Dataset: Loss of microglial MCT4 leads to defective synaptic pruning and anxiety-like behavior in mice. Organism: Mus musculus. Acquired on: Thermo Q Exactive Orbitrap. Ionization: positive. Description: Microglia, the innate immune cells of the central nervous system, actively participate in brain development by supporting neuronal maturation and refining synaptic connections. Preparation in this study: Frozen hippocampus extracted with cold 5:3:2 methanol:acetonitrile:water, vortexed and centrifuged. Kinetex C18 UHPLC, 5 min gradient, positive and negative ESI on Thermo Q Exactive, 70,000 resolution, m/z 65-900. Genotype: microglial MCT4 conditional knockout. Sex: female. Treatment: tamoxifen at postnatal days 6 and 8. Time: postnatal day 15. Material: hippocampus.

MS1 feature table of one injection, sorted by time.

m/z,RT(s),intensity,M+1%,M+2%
195.099,6,3.9e4,-,-
135.946,6,3.8e4,-,-
122.097,6,3.7e4,-,-
261.917,6,3.5e4,-,-
129.959,6,3.3e4,-,-
111.081,6,3.2e4,-,-
97.029,6,3.2e4,-,-
250.147,6,3.1e4,-,-
140.952,7,3.3e4,-,-
199.133,7,3.5e4,-,-
234.170,7,3.5e4,-,-
119.957,7,2.9e4,-,-
97.040,7,2.9e4,-,-
226.016,8,4.9e4,-,-
131.969,8,4.1e4,-,-
123.965,8,3.4e4,-,-
131.997,8,3.1e4,-,-
212.000,8,2.3e4,-,-
112.519,8,5.5e4,-,-
116.524,8,3.8e4,-,-
188.979,8,3.2e4,-,-
125.972,8,3.0e4,-,-
171.138,8,2.8e4,-,-
123.049,9,1.6e5,-,-
104.107,9,5.4e4,-,-
155.071,9,3.9e4,-,-
93.024,9,3.4e4,-,-
128.046,9,3.2e4,-,-
91.529,9,2.9e4,-,-
99.015,9,2.8e4,-,-
68.993,9,3.2e5,-,-
90.529,9,1.2e5,-,-
131.979,9,4.9e4,-,-
138.991,9,4.0e4,-,-
78.500,9,3.5e4,-,-
197.154,9,3.4e4,-,-
206.939,9,3.2e4,-,-
269.247,9,2.7e4,-,-
132.531,9,4.4e4,-,-
170.958,9,3.4e4,-,-
153.128,9,3.1e4,-,-
113.971,9,2.7e4,-,-
133.927,10,3.7e4,-,-
118.984,10,3.3e4,-,-
85.029,10,3.0e4,-,-
143.107,10,2.8e4,-,-
104.532,11,4.2e4,-,-
145.990,11,4.0e4,-,-
97.534,11,3.8e4,-,-
371.036,11,3.3e4,-,-
225.131,11,3.2e4,-,-
184.485,11,3.2e4,-,-
92.024,11,3.1e4,-,-
110.016,11,1.8e5,-,-
83.058,11,6.8e4,-,-
112.520,11,4.8e4,-,-
173.079,11,4.5e4,-,-
181.123,11,3.8e4,-,-
97.040,11,3.2e4,-,-
111.023,11,7.3e4,-,-
131.979,11,4.7e4,-,-
110.027,11,4.4e4,-,-
183.138,11,3.3e4,-,-
154.985,12,1.2e5,-,-
282.905,12,4.3e4,-,-
131.997,12,3.0e4,-,-
88.953,12,3.7e4,-,-
104.512,12,3.1e4,-,-
72.044,12,3.0e4,-,-
111.537,13,4.1e4,-,-
166.991,13,3.5e4,-,-
213.185,13,3.2e4,-,-
67.996,13,2.7e4,-,-
121.027,13,2.6e4,-,-
141.964,13,4.6e4,-,-
83.039,13,3.9e4,-,-
159.976,13,3.0e4,-,-
110.017,13,1.8e5,-,-
123.049,13,1.6e5,-,-
154.985,13,1.4e5,-,-
102.037,13,1.3e5,-,-
133.975,13,1.1e5,-,-
149.024,13,5.9e4,-,-
188.458,13,4.9e4,-,-
87.092,13,4.5e4,-,-
169.998,13,3.9e4,-,-
98.961,13,3.8e4,-,-
131.082,13,3.6e4,-,-
231.971,13,3.5e4,-,-
173.117,13,3.4e4,-,-
172.953,13,2.9e4,-,-
116.524,13,2.8e4,-,-
190.979,13,2.7e4,-,-
157.029,14,3.6e4,-,-
181.084,14,3.5e4,-,-
82.519,14,3.5e4,-,-
138.055,14,3.0e4,-,-
227.128,14,2.8e4,-,-
119.957,14,2.6e4,-,-
68.993,14,3.6e5,-,-
120.015,14,4.5e4,-,-
123.117,14,4.2e4,-,-
114.026,14,3.8e4,-,-
164.136,14,3.5e4,-,-
232.928,14,3.1e4,-,-
201.018,14,2.9e4,-,-
113.960,15,1.5e5,-,-
119.025,15,3.4e4,-,-
78.500,15,2.5e4,-,-
154.996,15,1.5e5,-,-
130.492,15,4.8e4,-,-
104.532,15,4.3e4,-,-
181.015,15,3.9e4,-,-
86.006,15,3.7e4,-,-
196.039,15,3.4e4,-,-
140.992,15,3.3e4,-,-
113.971,15,3.2e4,-,-
112.956,15,2.9e4,-,-
169.008,15,2.4e4,-,-
182.977,15,9.9e4,-,-
189.980,15,4.2e4,-,-
153.128,15,3.8e4,-,-
323.888,15,3.5e4,-,-
132.531,15,3.4e4,-,-
150.014,15,3.1e4,-,-
199.133,15,3.1e4,-,-
199.170,15,2.7e4,-,-
112.520,16,5.0e4,-,-
99.516,16,4.2e4,-,-
167.006,16,3.4e4,-,-
164.067,16,2.9e4,-,-
186.118,16,2.6e4,-,-
132.066,16,3.9e4,-,-
123.965,16,3.5e4,-,-
127.112,16,3.2e4,-,-
90.020,16,3.1e4,-,-
228.232,16,3.0e4,-,-
247.965,16,2.9e4,-,-
197.154,16,2.8e4,-,-
133.975,17,8.3e4,-,-
104.107,17,5.1e4,-,-
141.953,17,4.8e4,-,-
118.065,17,2.9e4,-,-
98.060,17,2.9e4,-,-
151.076,17,2.8e4,-,-
167.982,17,2.7e4,-,-
151.112,17,2.4e4,-,-
68.993,17,3.4e5,-,-
153.033,17,4.2e4,-,-
235.960,17,4.0e4,-,-
119.014,17,3.8e4,-,-
90.507,19,1.4e5,-,-
133.975,19,8.7e4,-,-
112.520,19,4.1e4,-,-
89.002,19,4.1e4,-,-
241.216,19,4.0e4,-,-
100.030,19,3.3e4,-,-
126.028,19,3.6e4,-,-
139.999,19,3.5e4,-,-
130.050,19,3.2e4,-,-
98.071,19,3.1e4,-,-
138.055,19,2.6e4,-,-
121.027,19,3.2e4,-,-
140.952,19,3.2e4,-,-
89.011,19,2.7e4,-,-
157.123,19,2.6e4,-,-
123.049,20,1.7e5,-,-
110.017,20,1.7e5,-,-
112.520,20,5.6e4,-,-
112.510,20,5.3e4,-,-
106.029,20,5.0e4,-,-
131.979,20,5.0e4,-,-
173.079,20,4.7e4,-,-
155.071,20,3.5e4,-,-
119.026,20,3.4e4,-,-
141.979,20,3.4e4,-,-
249.970,20,3.1e4,-,-
275.938,20,3.0e4,-,-
129.959,20,3.0e4,-,-
208.944,20,2.9e4,-,-
99.516,20,2.9e4,-,-
211.169,20,2.7e4,-,-
111.055,20,2.6e4,-,-
136.076,20,3.7e4,-,-
227.128,20,3.7e4,-,-
170.958,20,3.6e4,-,-
151.983,20,3.3e4,-,-
132.531,20,3.2e4,-,-
326.920,20,3.0e4,-,-
225.132,20,3.0e4,-,-
128.046,20,2.9e4,-,-
100.033,21,2.2e5,-,-
112.520,21,4.0e4,-,-
157.029,21,3.4e4,-,-
112.038,21,2.8e4,-,-
151.076,22,3.4e4,-,-
127.112,22,3.3e4,-,-
142.967,22,3.0e4,-,-
199.076,22,2.9e4,-,-
86.007,22,3.7e4,-,-
129.066,22,3.4e4,-,-
72.045,22,3.1e4,-,-
131.082,22,4.2e4,-,-
87.092,22,4.0e4,-,-
222.504,22,2.7e4,-,-
124.087,23,3.5e4,-,-
100.039,23,3.3e4,-,-
232.928,23,2.8e4,-,-
171.138,23,2.4e4,-,-
210.933,23,2.4e4,-,-
183.986,23,1.2e5,-,-
131.969,23,5.1e4,-,-
211.170,23,3.2e4,-,-
140.992,23,3.0e4,-,-
189.980,23,2.8e4,-,-
227.164,23,2.6e4,-,-
113.960,24,1.5e5,-,-
282.905,24,3.6e4,-,-
307.083,24,3.2e4,-,-
98.060,24,2.4e4,-,-
88.953,24,3.9e4,-,-
83.039,24,3.4e4,-,-
118.065,24,2.8e4,-,-
138.991,24,2.8e4,-,-
83.086,24,2.8e4,-,-
136.076,24,3.3e4,-,-
143.107,24,3.1e4,-,-
144.066,24,2.8e4,-,-
93.024,24,2.8e4,-,-
102.040,24,2.7e4,-,-
141.994,25,4.2e4,-,-
226.016,25,3.4e4,-,-
99.015,25,3.1e4,-,-
164.067,25,2.9e4,-,-
228.232,25,2.8e4,-,-
133.975,25,8.9e4,-,-
215.016,25,3.7e4,-,-
323.888,25,3.2e4,-,-
157.123,26,3.1e4,-,-
97.534,26,3.0e4,-,-
79.517,26,2.8e4,-,-
112.510,26,5.0e4,-,-
119.014,26,3.8e4,-,-
247.965,26,3.4e4,-,-
141.965,26,4.4e4,-,-
227.201,26,4.3e4,-,-
371.037,26,4.2e4,-,-
110.009,26,4.2e4,-,-
97.040,26,4.1e4,-,-
91.528,26,4.0e4,-,-
197.154,26,3.4e4,-,-
269.921,26,3.0e4,-,-
125.961,27,3.8e4,-,-
116.524,27,4.7e4,-,-
137.096,27,4.1e4,-,-
111.537,27,3.9e4,-,-
240.032,27,3.8e4,-,-
348.071,27,3.7e4,-,-
261.917,27,3.7e4,-,-
124.041,27,3.6e4,-,-
114.026,27,3.1e4,-,-
156.984,27,3.0e4,-,-
87.092,27,3.0e4,-,-
250.147,27,2.7e4,-,-
84.960,27,3.2e5,-,-
154.984,27,1.6e5,-,-
132.978,27,1.5e5,-,-
133.975,27,1.0e5,-,-
131.969,27,5.2e4,-,-
170.961,27,4.3e4,-,-
212.001,27,4.1e4,-,-
282.905,27,3.9e4,-,-
127.112,27,3.3e4,-,-
128.046,27,3.0e4,-,-
121.027,27,2.8e4,-,-
131.979,28,5.2e4,-,-
154.979,28,4.1e4,-,-
104.107,28,4.0e4,-,-
225.996,28,3.1e4,-,-
112.956,28,3.6e4,-,-
213.185,28,2.6e4,-,-
111.023,29,8.4e4,-,-
141.965,29,4.9e4,-,-
183.138,29,4.1e4,-,-
153.033,29,3.9e4,-,-
196.040,29,3.9e4,-,-
296.971,29,3.5e4,-,-
231.971,29,3.3e4,-,-
122.019,29,2.4e4,-,-
110.023,29,1.7e5,-,-
120.015,29,3.7e4,-,-
132.531,29,3.4e4,-,-
113.969,29,1.2e5,-,-
109.065,29,3.6e4,-,-
112.520,30,6.2e4,-,-
104.532,30,4.1e4,-,-
197.154,30,2.9e4,-,-
371.037,30,2.8e4,-,-
110.016,30,1.7e5,-,-
107.951,30,3.1e4,-,-
188.458,30,6.3e4,-,-
106.992,30,3.9e4,-,-
240.032,30,3.4e4,-,-
127.982,30,2.9e4,-,-
140.991,31,3.0e4,-,-
113.036,31,4.6e4,-,-
88.525,31,4.6e4,-,-
269.248,31,3.4e4,-,-
199.169,31,3.2e4,-,-
170.958,31,2.5e4,-,-
68.993,31,4.0e5,-,-
72.937,31,2.7e5,-,-
103.532,31,3.1e4,-,-
133.979,31,2.9e4,-,-
189.980,31,2.7e4,-,-
236.957,31,2.7e4,-,-
82.022,32,2.9e5,-,-
132.975,32,1.5e5,-,-
182.979,32,1.1e5,-,-
139.999,32,4.4e4,-,-
164.136,32,4.1e4,-,-
126.028,32,3.6e4,-,-
195.099,32,3.3e4,-,-
128.046,32,2.7e4,-,-
90.507,32,1.5e5,-,-
90.529,32,1.0e5,-,-
155.001,32,4.6e4,-,-
129.091,32,4.3e4,-,-
72.009,32,4.1e4,-,-
151.983,32,3.5e4,-,-
131.011,32,3.3e4,-,-
191.935,32,3.0e4,-,-
88.953,32,2.9e4,-,-
110.017,32,1.7e5,-,-
150.996,32,6.5e4,-,-
183.982,32,5.6e4,-,-
235.960,32,4.6e4,-,-
123.965,32,3.3e4,-,-
123.117,32,3.2e4,-,-
259.894,32,2.9e4,-,-
119.025,32,2.9e4,-,-
123.049,33,1.6e5,-,-
133.975,33,1.0e5,-,-
225.132,33,3.9e4,-,-
158.081,33,3.0e4,-,-
127.972,33,5.0e4,-,-
140.951,33,4.1e4,-,-
203.223,34,4.9e5,9,-
125.964,34,9.2e4,-,-
130.978,34,8.5e4,-,-
93.602,34,7.3e4,-,-
154.999,34,6.6e4,-,-
166.991,34,5.8e4,-,-
105.520,34,5.6e4,-,-
157.123,34,4.2e4,-,-
211.132,34,4.2e4,-,-
212.000,34,3.4e4,-,-
329.918,34,3.3e4,-,-
106.992,34,3.3e4,-,-
208.944,34,3.2e4,-,-
122.019,34,3.0e4,-,-
160.984,34,2.4e4,-,-
68.993,34,4.2e5,-,-
88.509,34,4.1e5,-,-
72.937,34,3.1e5,-,-
90.507,34,2.6e5,-,-
208.087,34,2.5e5,-,-
112.112,34,2.3e5,-,-
110.024,34,2.2e5,-,-
73.586,34,1.7e5,-,-
133.975,34,1.4e5,-,-
65.073,34,1.3e5,-,-
210.085,34,1.1e5,-,-
182.977,34,1.1e5,-,-
89.008,34,1.1e5,-,-
91.505,34,9.3e4,-,-
141.965,34,6.4e4,-,-
141.953,34,6.2e4,-,-
77.001,34,5.9e4,-,-
181.015,34,4.7e4,-,-
154.980,34,4.4e4,-,-
140.991,34,4.1e4,-,-
132.531,34,4.1e4,-,-
129.959,34,3.6e4,-,-
157.029,34,3.6e4,-,-
269.921,34,3.4e4,-,-
169.998,34,3.1e4,-,-
141.979,34,2.7e4,-,-
86.006,35,5.3e4,-,-
68.993,35,4.0e5,-,-
154.985,35,1.6e5,-,-
202.228,35,8.2e4,-,-
138.991,35,5.2e4,-,-
87.092,35,3.4e4,-,-
255.939,35,6.2e5,11,13
296.966,35,4.9e5,13,-
185.984,35,4.3e5,-,-
242.000,35,3.8e5,23,-
273.949,35,2.0e5,-,-
154.985,35,1.5e5,-,-
